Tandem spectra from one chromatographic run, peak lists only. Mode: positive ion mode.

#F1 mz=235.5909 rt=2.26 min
mz_values: [230.095,229.088,227.072,224.100,212.079,211.074,203.070,203.027,188.050,186.104,185.099,183.083,155.085,129.069,127.032,126.023,125.016,100.031]
intensity_values: [28,12,17,17,11,33,100,9,9,26,32,9,8,10,54,21,9,12]

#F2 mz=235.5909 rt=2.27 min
mz_values: [230.097,227.068,224.096,223.281,223.088,211.074,210.068,204.079,203.067,186.104,186.066,185.101,182.073,175.121,127.032,126.024,91.063,83.064]
intensity_values: [42,34,28,22,24,91,20,38,72,100,34,87,24,20,26,23,24,20]

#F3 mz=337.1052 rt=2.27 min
mz_values: [337.106,335.111,334.056,313.061,312.928,306.033,297.042,285.109,281.014,255.003,254.048,245.132,235.049,186.050,180.993,177.056,163.023,106.951]
intensity_values: [100,7,7,6,14,6,6,8,7,8,7,6,8,6,6,6,7,6]

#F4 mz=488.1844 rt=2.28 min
mz_values: [488.190,470.134,450.875,446.849,444.197,442.523,428.849,368.889,368.116,367.111,364.087,259.101,207.133,189.050,177.052,142.923,141.053,106.069]
intensity_values: [19,17,17,23,100,16,22,18,19,36,19,21,17,17,19,19,16,21]

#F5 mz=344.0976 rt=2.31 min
mz_values: [344.101,286.105,282.142,262.012,255.026,245.119,244.020,229.087,221.028,171.051,163.077,161.015,146.102,145.049,143.065,137.061,134.061,119.084]
intensity_values: [27,8,7,7,7,14,7,10,7,8,8,7,7,8,7,12,100,7]

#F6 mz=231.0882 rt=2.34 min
mz_values: [231.088,214.055,209.093,208.064,207.029,200.101,200.084,199.058,188.048,176.036,175.037,171.025,169.882,160.050,148.118,127.035,126.024,91.054]
intensity_values: [100,47,24,29,29,22,29,20,39,27,40,33,40,22,31,31,20,20]

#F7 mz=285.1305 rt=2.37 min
mz_values: [285.132,276.152,269.930,264.924,254.950,237.017,231.100,228.099,228.053,221.037,216.942,211.028,203.100,195.040,194.234,171.073,125.096,113.051]
intensity_values: [100,6,7,7,6,8,5,5,5,5,5,5,6,6,5,5,5,6]

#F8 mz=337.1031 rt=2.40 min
mz_values: [337.101,332.150,327.092,312.926,298.970,290.217,276.912,273.072,244.019,229.117,229.027,199.007,181.040,162.090,149.103,147.066,129.050,85.028]
intensity_values: [100,6,7,10,7,6,7,10,6,7,6,6,6,6,7,6,6,11]

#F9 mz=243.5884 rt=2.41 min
mz_values: [221.069,219.067,215.076,212.064,202.055,201.053,189.057,187.036,186.028,185.094,183.056,183.021,175.042,173.058,141.049,128.062,126.028,115.056]
intensity_values: [17,27,24,31,24,100,73,17,46,18,47,17,25,45,36,27,24,18]

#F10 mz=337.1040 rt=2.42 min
mz_values: [337.106,335.190,327.079,321.096,316.108,313.072,312.923,294.917,285.077,276.910,260.120,259.017,247.097,245.039,208.070,188.026,133.068,121.066]
intensity_values: [100,9,7,6,7,6,6,8,5,13,5,7,8,6,7,6,6,5]

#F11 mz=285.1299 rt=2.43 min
mz_values: [285.130,283.006,265.077,264.898,264.075,263.084,261.060,253.211,241.020,236.089,227.090,220.047,216.937,184.920,169.041,91.055,85.030,84.956]
intensity_values: [100,4,5,5,4,5,8,4,5,4,5,14,4,4,4,8,4,4]

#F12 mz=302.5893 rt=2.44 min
mz_values: [301.084,300.084,298.070,297.063,294.100,293.027,290.110,281.093,280.070,279.039,237.026,224.102,220.020,219.020,191.072,183.002,144.974,105.032]
intensity_values: [31,41,76,31,39,36,34,50,54,42,33,67,31,88,37,35,31,100]

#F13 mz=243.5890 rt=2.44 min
mz_values: [237.101,237.031,233.056,230.090,229.084,222.083,201.057,191.036,189.052,184.089,183.053,175.036,173.058,149.093,131.049,130.039,126.022,117.067]
intensity_values: [14,18,36,35,47,16,17,12,100,14,16,18,22,13,35,15,18,22]

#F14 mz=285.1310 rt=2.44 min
mz_values: [285.132,283.200,275.067,271.043,265.070,259.952,254.060,252.080,237.111,237.028,221.080,220.051,219.016,215.896,188.065,161.127,98.977,85.033]
intensity_values: [100,13,12,10,11,15,11,9,10,10,15,17,12,12,12,9,11,10]

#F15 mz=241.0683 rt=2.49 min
mz_values: [241.068,231.064,228.075,224.234,219.039,213.057,193.073,189.052,182.064,181.044,177.055,175.177,175.035,162.062,159.064,155.047,105.032,97.069]
intensity_values: [100,2,4,2,2,2,2,2,2,12,2,2,2,2,3,3,3,3]

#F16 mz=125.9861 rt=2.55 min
mz_values: [125.984,115.000,102.971,84.959]
intensity_values: [5,10,27,100]

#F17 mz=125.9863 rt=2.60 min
mz_values: [125.988,108.958,102.970,84.960]
intensity_values: [12,5,23,100]

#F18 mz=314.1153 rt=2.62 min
mz_values: [285.116,282.108,263.076,260.053,254.105,234.969,205.088,190.005,176.070,170.047,167.066,149.059,147.078,144.098,113.964,97.994,95.050,81.077]
intensity_values: [20,18,15,19,20,16,23,20,15,17,15,100,20,15,18,25,51,14]

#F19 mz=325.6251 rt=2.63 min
mz_values: [291.098,282.092,273.093,266.106,264.087,259.094,257.101,252.086,236.086,229.080,215.084,201.084,192.081,157.100,116.002,97.991,97.029,95.049]
intensity_values: [25,100,93,33,46,26,26,28,31,36,25,28,34,32,30,66,30,62]

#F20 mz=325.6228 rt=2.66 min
mz_values: [314.061,297.117,294.106,282.095,273.087,243.096,239.066,225.039,220.093,215.085,211.072,201.061,190.001,171.991,165.069,148.977,145.101,97.993]
intensity_values: [28,35,60,49,100,20,28,21,25,39,27,25,31,25,24,28,21,32]

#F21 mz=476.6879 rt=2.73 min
mz_values: [476.689,475.135,474.210,473.711,454.168,446.190,445.179,444.687,436.187,387.160,374.156,373.139,322.047,314.383,227.165,189.151,170.056,127.039]
intensity_values: [100,9,7,7,7,14,16,61,14,7,7,8,7,7,7,8,8,15]

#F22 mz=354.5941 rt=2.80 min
mz_values: [343.088,334.082,326.085,325.080,309.035,307.054,304.093,303.089,303.039,298.024,261.092,236.087,219.176,203.025,201.053,199.040,177.057,153.016]
intensity_values: [100,52,15,32,12,9,9,55,9,15,11,10,10,11,9,9,39,13]

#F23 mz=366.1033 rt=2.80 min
mz_values: [344.088,343.086,334.079,325.075,304.091,303.088,301.072,252.046,237.029,219.020,207.065,203.025,201.007,177.054,175.041,153.017,143.001,85.028]
intensity_values: [6,100,38,45,6,49,9,10,6,10,19,7,5,21,9,25,7,8]

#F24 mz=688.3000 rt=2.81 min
mz_values: [688.297,685.177,667.149,561.159,526.255,521.111,485.066,395.052,369.135,334.079,283.061,216.108,215.104,213.092,167.131,167.085,152.110,121.064]
intensity_values: [100,12,12,8,9,10,9,10,11,9,8,8,14,99,7,16,14,19]

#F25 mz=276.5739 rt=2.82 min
mz_values: [265.076,256.058,242.064,234.950,231.051,222.041,221.032,207.064,203.024,185.014,179.022,177.007,175.039,161.013,158.995,147.043,124.991,119.049]
intensity_values: [32,15,13,21,10,25,17,100,44,11,14,13,37,21,12,27,18,14]

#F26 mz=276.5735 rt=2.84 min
mz_values: [265.081,261.239,256.060,252.966,234.950,222.049,213.031,208.051,207.064,203.024,201.025,179.022,175.039,175.010,161.012,143.003,124.991,98.976]
intensity_values: [15,12,66,17,55,47,9,9,100,29,9,10,41,11,13,11,14,11]

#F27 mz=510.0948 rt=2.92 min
mz_values: [505.080,493.142,488.080,487.076,418.153,299.088,281.077,275.046,273.074,257.034,251.069,245.080,239.022,237.023,203.067,183.088,177.010,175.037]
intensity_values: [45,38,19,29,18,24,43,25,28,45,21,100,48,22,17,18,18,29]

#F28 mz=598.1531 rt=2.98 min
mz_values: [598.152,581.150,580.143,505.125,451.117,451.097,338.106,337.105,305.028,274.065,273.056,259.043,258.033,257.028,231.050,189.051,185.037,177.032]
intensity_values: [27,14,53,6,10,10,7,14,8,8,100,6,8,8,10,10,11,19]

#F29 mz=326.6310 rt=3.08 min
mz_values: [305.102,283.105,274.095,265.092,261.105,252.098,249.096,243.095,238.081,234.094,222.093,203.079,197.086,190.001,189.041,150.053,100.984,97.029]
intensity_values: [29,34,100,67,32,89,31,41,29,55,62,35,35,36,30,32,31,32]

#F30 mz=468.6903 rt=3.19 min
mz_values: [468.692,467.187,467.139,466.133,460.174,459.682,454.690,446.185,410.653,398.658,379.122,367.141,304.080,290.056,289.056,271.063,264.762,130.065]
intensity_values: [100,8,4,4,10,4,6,5,4,3,4,3,9,3,17,3,3,17]

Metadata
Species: Citrus sinensis
MS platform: maXis 4G
Preparation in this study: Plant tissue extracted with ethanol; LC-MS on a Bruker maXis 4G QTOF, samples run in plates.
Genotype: rootstock: Sour Orange
Material: Roots
Strain: Parson Brown
Hlb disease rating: 3.5
Health: Sick
Data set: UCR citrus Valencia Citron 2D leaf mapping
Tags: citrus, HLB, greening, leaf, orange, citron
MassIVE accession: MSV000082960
